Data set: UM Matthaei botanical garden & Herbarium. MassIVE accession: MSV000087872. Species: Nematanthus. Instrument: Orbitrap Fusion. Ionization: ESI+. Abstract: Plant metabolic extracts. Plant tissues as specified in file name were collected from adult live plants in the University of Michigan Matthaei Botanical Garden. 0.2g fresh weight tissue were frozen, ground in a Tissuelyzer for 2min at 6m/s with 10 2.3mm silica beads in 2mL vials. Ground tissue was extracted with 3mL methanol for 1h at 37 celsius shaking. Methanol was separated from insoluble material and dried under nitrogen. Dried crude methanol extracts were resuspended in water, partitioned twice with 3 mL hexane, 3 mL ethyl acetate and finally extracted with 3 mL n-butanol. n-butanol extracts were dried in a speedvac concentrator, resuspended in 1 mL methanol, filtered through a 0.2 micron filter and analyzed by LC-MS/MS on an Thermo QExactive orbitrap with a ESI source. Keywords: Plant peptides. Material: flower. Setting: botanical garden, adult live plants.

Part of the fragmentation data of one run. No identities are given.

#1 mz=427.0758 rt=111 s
158.9966 4
170.9958 13
177.0070 5
189.0073 11
201.0071 10
219.0172 14
237.0263 6
243.0168 20
247.0121 3
261.0277 100
265.0218 19
273.0291 8
279.0380 61
283.0327 4
291.0385 21
297.0507 3
309.0494 3
321.0490 39
333.0482 6
351.0586 6
381.0663 3
427.0750 20

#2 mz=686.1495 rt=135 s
215.9722 4
219.9825 3
225.9911 2
233.9813 13
237.9921 4
249.9926 2
268.0023 2
340.0235 100
370.0345 17
371.0423 2
388.0439 3

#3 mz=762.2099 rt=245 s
115.0389 3
163.0387 100
164.0421 37
165.0439 12
181.0492 3
325.0922 38
326.0946 31
327.0966 25
391.0961 10
535.1110 4
630.1691 4
649.1431 16
696.1906 6
696.6927 2
762.2104 7

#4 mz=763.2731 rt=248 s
115.0389 3
163.0387 100
164.0420 49
165.0435 19
166.0465 5
181.0495 4
325.0922 33
326.0951 36
327.0966 33
328.0988 15
391.0970 10
392.0987 4
535.1140 3
630.6702 2
631.1693 3
649.1442 5
650.1446 6
696.6920 3
697.1917 3
735.2096 7

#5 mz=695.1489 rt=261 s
210.1645 4
337.0602 4
338.1049 5
344.1061 5
381.0536 4
517.1000 37
535.1124 100
649.1451 25
671.9881 5

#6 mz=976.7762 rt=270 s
163.0388 100
164.0422 26
165.0439 9
181.0489 2
325.0916 63
326.0945 41
327.0980 17
351.4067 3
421.0963 7
498.1279 54
499.1237 21
501.1357 9
517.1012 7
535.1110 23
536.1132 6
661.3630 3
737.1953 6
737.7051 7
968.4933 3

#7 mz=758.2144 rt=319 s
75.9974 2
88.0219 10
90.1041 2
116.0529 100
163.0387 64
182.9136 2
184.0734 4
302.0875 28
325.0906 16
338.1100 3
338.1499 9
459.1095 2
571.4399 3
572.7363 3
651.3871 3
728.8827 2

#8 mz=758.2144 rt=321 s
88.0222 13
116.0530 100
138.1091 7
163.0388 58
184.0728 8
302.0880 27
325.0902 19
338.1353 15
395.9109 7
444.7250 6
468.1053 6
740.9790 10
745.8039 8

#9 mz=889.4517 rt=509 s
62.8887 4
80.8967 3
92.9694 4
226.9395 5
264.7994 4
268.9495 4
313.2740 6
333.1507 4
335.1663 100
353.1748 5
370.9782 5
415.1311 5
436.2879 4
469.1472 6
471.1588 49
508.2870 5
575.4162 6
575.5009 23
647.4362 5
727.4095 6

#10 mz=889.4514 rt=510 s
219.0246 5
313.2723 11
335.1659 100
353.1778 9
376.1927 9
404.1605 5
465.1689 6
469.1533 5
471.1595 50
471.2263 7
489.1698 9
549.6012 5
575.5024 31
591.1161 5
647.4352 6
736.4861 5
